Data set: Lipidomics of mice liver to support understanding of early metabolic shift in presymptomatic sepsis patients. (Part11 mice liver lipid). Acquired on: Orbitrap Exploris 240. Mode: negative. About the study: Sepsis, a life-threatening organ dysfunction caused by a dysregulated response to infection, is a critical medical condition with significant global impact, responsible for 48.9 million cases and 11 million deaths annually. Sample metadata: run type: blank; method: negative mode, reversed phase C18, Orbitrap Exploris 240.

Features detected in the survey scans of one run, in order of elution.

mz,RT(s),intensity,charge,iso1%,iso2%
846.802,1262,6.5e4,-,-,-
818.792,1262,6.2e4,-,-,-
233.931,1262,4.6e4,-,-,-
1132.732,1263,7.7e4,-,-,-
600.853,1263,5.1e4,-,-,-
944.748,1264,8.4e4,-,-,-
474.853,1264,7.6e4,-,-,-
396.891,1264,7.6e4,-,-,-
1012.735,1264,7.0e4,-,-,-
914.785,1264,6.2e4,-,-,-
918.746,1264,5.7e4,-,-,-
898.753,1264,5.6e4,-,-,-
952.765,1264,5.5e4,-,-,-
436.883,1264,7.3e4,-,-,-
940.742,1264,7.0e4,-,-,-
750.806,1264,6.7e4,-,-,-
826.816,1264,6.5e4,-,-,-
260.983,1264,6.3e4,-,-,-
740.785,1264,6.2e4,-,-,-
770.801,1265,6.9e4,-,-,-
974.767,1265,5.8e4,-,-,-
300.910,1265,4.9e4,-,-,-
270.891,1265,4.4e4,-,-,-
762.775,1265,4.1e4,-,-,-
504.870,1266,8.4e4,-,-,-
672.799,1266,7.1e4,-,-,-
966.740,1266,6.3e4,-,-,-
368.897,1266,6.3e4,-,-,-
714.788,1266,5.8e4,-,-,-
838.792,1266,4.8e4,-,-,-
312.876,1266,3.7e4,-,-,-
398.887,1266,3.5e4,-,-,-
328.861,1266,6.6e4,-,-,-
526.806,1266,5.0e4,-,-,-
532.823,1266,4.5e4,-,-,-
425.912,1266,4.4e4,-,-,-
338.878,1266,4.3e4,-,-,-
900.760,1266,3.6e4,-,-,-
662.779,1266,3.6e4,-,-,-
396.848,1267,6.5e4,-,-,-
410.812,1267,6.3e4,-,-,-
556.815,1267,6.0e4,-,-,-
1064.682,1267,5.0e4,-,-,-
916.739,1267,3.7e4,-,-,-
686.836,1267,3.4e4,-,-,-
578.811,1267,2.6e4,-,-,-
260.873,1268,8.3e4,-,-,-
702.816,1268,5.5e4,-,-,-
798.754,1268,5.0e4,-,-,-
624.802,1268,4.6e4,-,-,-
938.731,1268,3.9e4,-,-,-
536.823,1268,3.7e4,-,-,-
866.740,1268,3.6e4,-,-,-
325.906,1268,3.5e4,-,-,-
694.790,1268,3.4e4,-,-,-
637.833,1268,3.0e4,-,-,-
604.810,1268,5.6e4,-,-,-
202.940,1268,4.8e4,-,-,-
660.825,1268,4.3e4,-,-,-
328.904,1268,4.2e4,-,-,-
646.797,1268,4.1e4,-,-,-
640.782,1268,4.0e4,-,-,-
734.767,1268,3.4e4,-,-,-
219.009,1268,3.4e4,-,-,-
634.828,1269,6.3e4,-,-,-
232.922,1269,5.8e4,-,-,-
204.940,1270,7.7e4,-,-,-
200.859,1270,7.7e4,-,-,-
792.735,1270,3.8e4,-,-,-
381.859,1270,3.5e4,-,-,-
495.846,1270,3.3e4,-,-,-
692.789,1270,3.2e4,-,-,-
254.924,1270,2.8e4,-,-,-
754.761,1270,2.8e4,-,-,-
476.921,1270,3.4e4,-,-,-
212.911,1271,6.3e4,-,-,-
468.836,1271,3.8e4,-,-,-
724.749,1271,3.5e4,-,-,-
990.677,1271,3.0e4,-,-,-
313.968,1272,7.8e4,-,-,-
488.828,1272,7.2e4,-,-,-
618.786,1272,6.4e4,-,-,-
271.921,1272,6.3e4,-,-,-
219.892,1272,6.0e4,-,-,-
219.863,1272,5.7e4,-,-,-
531.755,1272,5.7e4,-,-,-
550.798,1272,5.0e4,-,-,-
342.824,1272,4.9e4,-,-,-
416.846,1272,4.9e4,-,-,-
304.870,1272,4.4e4,-,-,-
686.772,1272,4.1e4,-,-,-
275.906,1272,3.7e4,-,-,-
390.831,1272,3.5e4,-,-,-
303.912,1272,3.1e4,-,-,-
222.878,1272,3.0e4,-,-,-
323.997,1272,2.9e4,-,-,-
220.877,1272,2.7e4,-,-,-
501.859,1272,2.7e4,-,-,-
708.768,1273,3.7e4,-,-,-
230.843,1273,3.6e4,-,-,-
427.858,1273,3.2e4,-,-,-
458.861,1273,3.0e4,-,-,-
365.885,1273,3.0e4,-,-,-
1046.693,1273,3.0e4,-,-,-
400.848,1274,3.0e4,-,-,-
650.808,1275,8.4e4,-,-,-
498.853,1275,6.5e4,-,-,-
273.960,1275,5.5e4,-,-,-
274.957,1275,5.1e4,-,-,-
764.786,1275,4.0e4,-,-,-
666.781,1275,3.4e4,-,-,-
300.901,1275,2.9e4,-,-,-
566.840,1275,7.8e4,-,-,-
656.762,1275,3.3e4,-,-,-
974.696,1275,3.0e4,-,-,-
848.750,1276,3.2e4,-,-,-
702.752,1276,2.7e4,-,-,-
780.763,1277,5.4e4,-,-,-
216.937,1277,3.8e4,-,-,-
786.717,1277,3.3e4,-,-,-
838.727,1277,3.1e4,-,-,-
606.879,1277,2.9e4,-,-,-
690.843,1277,5.9e4,-,-,-
696.798,1277,5.5e4,-,-,-
774.807,1277,4.8e4,-,-,-
530.807,1277,4.3e4,-,-,-
572.793,1277,3.4e4,-,-,-
622.856,1278,8.5e4,-,-,-
555.871,1278,3.7e4,-,-,-
770.738,1278,3.6e4,-,-,-
864.725,1278,3.3e4,-,-,-
722.795,1279,3.6e4,-,-,-
504.807,1279,3.5e4,-,-,-
932.711,1279,3.5e4,-,-,-
796.739,1279,2.8e4,-,-,-
430.867,1279,7.2e4,-,-,-
289.949,1279,3.7e4,-,-,-
612.830,1279,3.0e4,-,-,-
556.868,1279,3.0e4,-,-,-
904.702,1279,2.8e4,-,-,-
243.955,1279,2.6e4,-,-,-
966.673,1279,2.6e4,-,-,-
262.930,1280,3.7e4,-,-,-
718.732,1280,3.6e4,-,-,-
368.888,1280,3.3e4,-,-,-
984.662,1280,3.2e4,-,-,-
462.819,1280,2.7e4,-,-,-
630.807,1281,4.2e4,-,-,-
826.755,1281,3.3e4,-,-,-
216.780,1281,3.0e4,-,-,-
544.842,1281,3.0e4,-,-,-
900.698,1281,3.0e4,-,-,-
473.851,1281,4.1e4,-,-,-
898.747,1282,3.2e4,-,-,-
820.800,1282,2.8e4,-,-,-
692.783,1283,2.8e4,-,-,-
341.912,1283,3.4e4,-,-,-
764.724,1283,3.1e4,-,-,-
588.819,1284,4.0e4,-,-,-
598.793,1284,3.7e4,-,-,-
916.675,1284,2.8e4,-,-,-
752.814,1285,4.9e4,-,-,-
424.850,1285,4.6e4,-,-,-
550.798,1285,4.1e4,-,-,-
244.895,1285,3.3e4,-,-,-
227.894,1285,7.9e4,-,-,-
227.796,1285,7.4e4,-,-,-
241.946,1285,7.2e4,-,-,-
205.988,1285,6.3e4,-,-,-
482.811,1285,5.6e4,-,-,-
420.841,1285,4.9e4,-,-,-
201.802,1285,3.6e4,-,-,-
429.876,1285,3.5e4,-,-,-
888.726,1285,3.4e4,-,-,-
433.871,1285,3.2e4,-,-,-
728.752,1286,3.2e4,-,-,-
972.692,1286,2.9e4,-,-,-
306.858,1287,3.4e4,-,-,-
351.941,1287,3.2e4,-,-,-
1034.662,1287,3.9e4,-,-,-
304.871,1287,3.3e4,-,-,-
1040.680,1287,3.3e4,-,-,-
858.709,1287,3.1e4,-,-,-
790.722,1288,4.3e4,-,-,-
394.831,1288,2.7e4,-,-,-
457.878,1288,2.6e4,-,-,-
674.801,1289,2.9e4,-,-,-
300.013,1289,2.6e4,-,-,-
650.746,1289,5.0e4,-,-,-
910.720,1289,3.1e4,-,-,-
698.735,1289,2.9e4,-,-,-
524.789,1289,2.6e4,-,-,-
402.916,1290,3.5e4,-,-,-
562.818,1290,2.8e4,-,-,-
848.690,1291,3.6e4,-,-,-
636.811,1291,3.4e4,-,-,-
628.750,1291,3.4e4,-,-,-
624.792,1291,2.9e4,-,-,-
320.887,1291,2.9e4,-,-,-
618.840,1291,2.8e4,-,-,-
1020.627,1291,2.6e4,-,-,-
587.834,1292,2.7e4,-,-,-
230.843,1293,6.3e4,-,-,-
264.874,1293,2.7e4,-,-,-
617.842,1293,2.6e4,-,-,-
210.884,1293,3.3e4,-,-,-
222.842,1293,3.2e4,-,-,-
814.784,1293,3.2e4,-,-,-
684.765,1293,2.7e4,-,-,-
347.020,1293,2.6e4,-,-,-
764.724,1294,4.5e4,-,-,-
910.660,1294,4.0e4,-,-,-
702.808,1294,2.8e4,-,-,-
630.805,1294,2.6e4,-,-,-
324.942,1295,3.6e4,-,-,-
210.956,1295,3.0e4,-,-,-
351.942,1295,2.7e4,-,-,-
212.954,1295,2.7e4,-,-,-
452.802,1295,5.1e4,-,-,-
898.689,1295,3.9e4,-,-,-
894.679,1295,3.9e4,-,-,-
476.851,1296,3.8e4,-,-,-
278.880,1296,3.5e4,-,-,-
639.838,1296,3.4e4,-,-,-
227.894,1297,8.3e4,-,-,-
271.921,1297,6.9e4,-,-,-
361.889,1297,6.5e4,-,-,-
205.988,1297,5.6e4,-,-,-
367.846,1297,4.2e4,-,-,-
429.877,1297,4.2e4,-,-,-
283.856,1297,3.2e4,-,-,-
577.807,1297,3.1e4,-,-,-
531.841,1297,2.8e4,-,-,-
504.804,1297,2.7e4,-,-,-
466.833,1297,2.6e4,-,-,-
748.743,1297,2.6e4,-,-,-
633.822,1297,3.3e4,-,-,-
1040.679,1297,3.1e4,-,-,-
905.707,1297,2.9e4,-,-,-
764.781,1297,2.8e4,-,-,-
826.694,1298,4.0e4,-,-,-
347.020,1298,3.3e4,-,-,-
624.791,1298,2.7e4,-,-,-
444.850,1298,2.6e4,-,-,-
594.776,1298,2.6e4,-,-,-
482.811,1299,6.2e4,-,-,-
473.851,1299,3.7e4,-,-,-
842.674,1299,3.4e4,-,-,-
225.799,1299,8.2e4,-,-,-
1034.660,1299,3.5e4,-,-,-
495.842,1299,3.1e4,-,-,-
603.809,1299,3.0e4,-,-,-
220.814,1300,3.4e4,-,-,-
227.494,1300,3.0e4,-,-,-
371.840,1300,2.7e4,-,-,-
373.904,1300,2.6e4,-,-,-
326.188,1301,3.1e4,-,-,-
708.756,1301,2.9e4,-,-,-
421.841,1302,6.8e4,-,-,-
612.769,1302,4.9e4,-,-,-
263.852,1302,3.6e4,-,-,-
687.773,1302,3.3e4,-,-,-
968.676,1303,3.1e4,-,-,-
313.078,1303,3.0e4,-,-,-
618.838,1303,2.8e4,-,-,-
222.842,1303,2.7e4,-,-,-
330.877,1303,2.7e4,-,-,-
774.688,1303,3.7e4,-,-,-
644.850,1303,3.1e4,-,-,-
654.747,1304,3.4e4,-,-,-
639.779,1304,2.6e4,-,-,-
232.988,1305,3.0e4,-,-,-
562.817,1305,2.8e4,-,-,-
256.946,1305,3.2e4,-,-,-
376.910,1305,3.1e4,-,-,-
888.725,1305,2.8e4,-,-,-
770.730,1306,3.2e4,-,-,-
878.702,1306,3.1e4,-,-,-
458.861,1306,3.0e4,-,-,-
633.822,1307,2.8e4,-,-,-
488.880,1307,2.7e4,-,-,-
624.789,1307,3.0e4,-,-,-
900.692,1307,2.8e4,-,-,-
580.802,1307,2.6e4,-,-,-
291.200,1307,2.6e4,-,-,-
265.148,1309,3.2e4,-,-,-
509.819,1309,2.8e4,-,-,-
220.845,1309,3.9e4,-,-,-
520.790,1309,3.6e4,-,-,-
692.779,1309,3.4e4,-,-,-
678.809,1309,3.3e4,-,-,-
684.765,1309,2.9e4,-,-,-
680.756,1310,3.6e4,-,-,-
698.731,1310,2.9e4,-,-,-
654.748,1311,4.2e4,-,-,-
746.797,1311,4.0e4,-,-,-
366.911,1311,3.4e4,-,-,-
826.751,1311,3.0e4,-,-,-
1034.661,1311,3.4e4,-,-,-
341.913,1311,3.1e4,-,-,-
391.031,1311,3.1e4,-,-,-
640.768,1311,2.8e4,-,-,-
724.734,1312,3.2e4,-,-,-
639.778,1313,3.1e4,-,-,-
608.816,1314,2.7e4,-,-,-
394.831,1315,2.9e4,-,-,-
